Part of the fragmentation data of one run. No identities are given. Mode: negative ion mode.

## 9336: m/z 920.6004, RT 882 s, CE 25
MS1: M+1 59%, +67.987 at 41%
strong (>30%): 281.2503 784.6295
medium (5-30%): 281.9619 316.8612 337.3127 482.4229

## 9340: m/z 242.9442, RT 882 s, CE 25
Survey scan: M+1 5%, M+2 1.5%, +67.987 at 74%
strong (>30%): 174.9559
medium (5-30%): 146.9608

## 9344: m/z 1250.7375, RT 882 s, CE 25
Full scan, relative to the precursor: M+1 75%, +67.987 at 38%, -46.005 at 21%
strong (>30%): 112.9849
medium (5-30%): 78.9575 94.8633 102.0090 126.1650 174.9555 180.9735 186.9920 215.7946 456.7345

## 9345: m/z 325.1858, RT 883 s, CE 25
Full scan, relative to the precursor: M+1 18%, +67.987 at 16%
strong (>30%): 325.1848
medium (5-30%): 189.0077
weak (<5%): 104.9529 129.9287 171.7883

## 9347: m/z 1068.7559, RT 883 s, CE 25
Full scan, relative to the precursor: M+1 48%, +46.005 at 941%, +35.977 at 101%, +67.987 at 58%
strong (>30%): 89.0236 101.0238 102.9561 1000.7722
medium (5-30%): 78.9763 112.9850 113.0234 119.0352 144.1777 174.9555 179.0562 243.0488 244.0960 461.2885 463.1003 838.7172

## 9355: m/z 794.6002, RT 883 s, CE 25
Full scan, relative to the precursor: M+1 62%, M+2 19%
strong (>30%): 115.9201 158.9748
medium (5-30%): 100.9327 281.2497 459.7049 568.5072 586.0133

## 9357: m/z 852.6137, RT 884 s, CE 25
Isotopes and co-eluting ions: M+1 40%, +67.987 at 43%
strong (>30%): 281.2495 337.3133 784.6215
medium (5-30%): 101.8859 271.8389 305.2501 333.1844 365.3424 498.7650 707.9288

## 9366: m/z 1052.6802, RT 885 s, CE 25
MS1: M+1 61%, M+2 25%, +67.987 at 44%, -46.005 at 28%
strong (>30%): 112.9849
medium (5-30%): 180.9726 360.2966
weak (<5%): 102.9566 112.1003 155.0126 268.8261 301.9449 440.3312 900.7206

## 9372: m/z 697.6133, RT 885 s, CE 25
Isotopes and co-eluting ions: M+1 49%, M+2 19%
strong (>30%): 102.9297 242.8036 494.1199 644.2609

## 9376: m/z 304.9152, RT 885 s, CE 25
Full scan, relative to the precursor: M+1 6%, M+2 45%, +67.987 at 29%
strong (>30%): 174.9560
medium (5-30%): 146.9609
weak (<5%): 304.9156

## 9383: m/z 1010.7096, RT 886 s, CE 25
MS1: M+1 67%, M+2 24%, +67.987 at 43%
strong (>30%): 112.9849
weak (<5%): 85.0415 91.0825 187.9019 217.1557 327.2346 764.4171

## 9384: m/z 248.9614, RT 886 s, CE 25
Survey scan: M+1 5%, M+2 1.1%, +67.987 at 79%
strong (>30%): 112.9849
weak (<5%): 180.9097

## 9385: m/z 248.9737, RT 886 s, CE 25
strong (>30%): 112.9849 248.9740
weak (<5%): 180.9128 180.9726

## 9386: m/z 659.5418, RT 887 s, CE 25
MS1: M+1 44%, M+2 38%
strong (>30%): 81.5685 85.0366 92.7385 127.3562 145.3457 178.4779 443.7746

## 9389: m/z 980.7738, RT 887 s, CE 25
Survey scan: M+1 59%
strong (>30%): 281.2498
medium (5-30%): 112.9848 253.2180 255.2334 980.7736
weak (<5%): 311.3256 692.7287

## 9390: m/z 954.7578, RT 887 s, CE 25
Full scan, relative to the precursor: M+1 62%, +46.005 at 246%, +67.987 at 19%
strong (>30%): 112.9850 253.2179 255.2334 281.2496 954.7595
medium (5-30%): 283.2654
weak (<5%): 93.0044 131.9121 660.1750 678.9774

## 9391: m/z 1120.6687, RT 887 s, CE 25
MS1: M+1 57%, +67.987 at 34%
strong (>30%): 112.9850
medium (5-30%): 180.9730 217.8395 248.9609
weak (<5%): 334.8010

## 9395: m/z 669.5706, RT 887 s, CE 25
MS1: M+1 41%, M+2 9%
strong (>30%): 85.8853 91.1458 263.9226 623.6173

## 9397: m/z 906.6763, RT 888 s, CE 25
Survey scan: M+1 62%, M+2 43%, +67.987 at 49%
strong (>30%): 281.2496 856.6877
medium (5-30%): 131.8329 277.2908 303.2348 367.3586 395.3892 613.6410

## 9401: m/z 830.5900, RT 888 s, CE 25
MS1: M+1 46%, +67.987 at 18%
strong (>30%): 255.2337 281.2492 367.3583
medium (5-30%): 168.0426 170.0469 227.2020 434.7118 770.5790
weak (<5%): 197.2518 367.3998 378.7269

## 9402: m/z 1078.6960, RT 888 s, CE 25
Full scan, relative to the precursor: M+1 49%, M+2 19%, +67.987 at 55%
strong (>30%): 112.9849
medium (5-30%): 93.1213 106.8978 273.6623

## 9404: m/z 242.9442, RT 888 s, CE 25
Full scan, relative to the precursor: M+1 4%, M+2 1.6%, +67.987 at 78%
strong (>30%): 174.9559
medium (5-30%): 146.9607

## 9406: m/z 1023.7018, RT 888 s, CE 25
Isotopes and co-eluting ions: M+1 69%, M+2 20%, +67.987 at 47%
strong (>30%): 112.9849
medium (5-30%): 180.9726 281.2499 827.7037
weak (<5%): 78.0678 250.2282 409.3069 626.6920 827.4766

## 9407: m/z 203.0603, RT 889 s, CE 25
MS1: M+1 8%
strong (>30%): 161.0129
medium (5-30%): 114.9380 118.9656 156.9987 203.0604
weak (<5%): 115.9202 158.9968 160.8922 201.0450

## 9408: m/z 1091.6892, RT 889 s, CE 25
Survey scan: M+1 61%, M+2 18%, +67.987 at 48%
strong (>30%): 112.9849
medium (5-30%): 180.9733 248.9622
weak (<5%): 137.9366 206.9614 262.9400 820.4598

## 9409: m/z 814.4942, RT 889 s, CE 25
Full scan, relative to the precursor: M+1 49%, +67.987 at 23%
strong (>30%): 281.2496 457.2287 769.4894 814.4907
medium (5-30%): 97.8924 103.9193 190.9648 253.2173 267.2329 301.9811 369.2557 383.2300 413.2423 427.2175 527.7424

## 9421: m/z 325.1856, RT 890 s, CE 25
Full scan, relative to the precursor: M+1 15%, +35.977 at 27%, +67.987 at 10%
strong (>30%): 325.1850
medium (5-30%): 189.0079
weak (<5%): 104.9532 110.8436

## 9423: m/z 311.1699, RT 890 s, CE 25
strong (>30%): 174.9559
medium (5-30%): 146.9608 311.1692
weak (<5%): 242.9438

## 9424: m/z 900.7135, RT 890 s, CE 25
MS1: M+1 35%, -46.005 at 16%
strong (>30%): 89.0235 112.9848 145.0586 198.2309 279.2340 307.2654 371.2049 840.6844 854.7071

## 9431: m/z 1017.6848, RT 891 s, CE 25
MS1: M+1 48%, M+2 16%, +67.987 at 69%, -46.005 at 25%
strong (>30%): 174.9557
medium (5-30%): 137.9097 146.9609 323.7740 379.1720 474.8911 590.7764

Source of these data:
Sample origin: Homo sapiens
Mass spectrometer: ABI Sciex 6600 TripleTOF
Study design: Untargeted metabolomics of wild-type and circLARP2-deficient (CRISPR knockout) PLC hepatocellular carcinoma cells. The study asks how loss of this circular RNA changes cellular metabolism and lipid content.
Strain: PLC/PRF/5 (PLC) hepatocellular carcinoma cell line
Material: Cultured cells
Genotype: wild type
Sample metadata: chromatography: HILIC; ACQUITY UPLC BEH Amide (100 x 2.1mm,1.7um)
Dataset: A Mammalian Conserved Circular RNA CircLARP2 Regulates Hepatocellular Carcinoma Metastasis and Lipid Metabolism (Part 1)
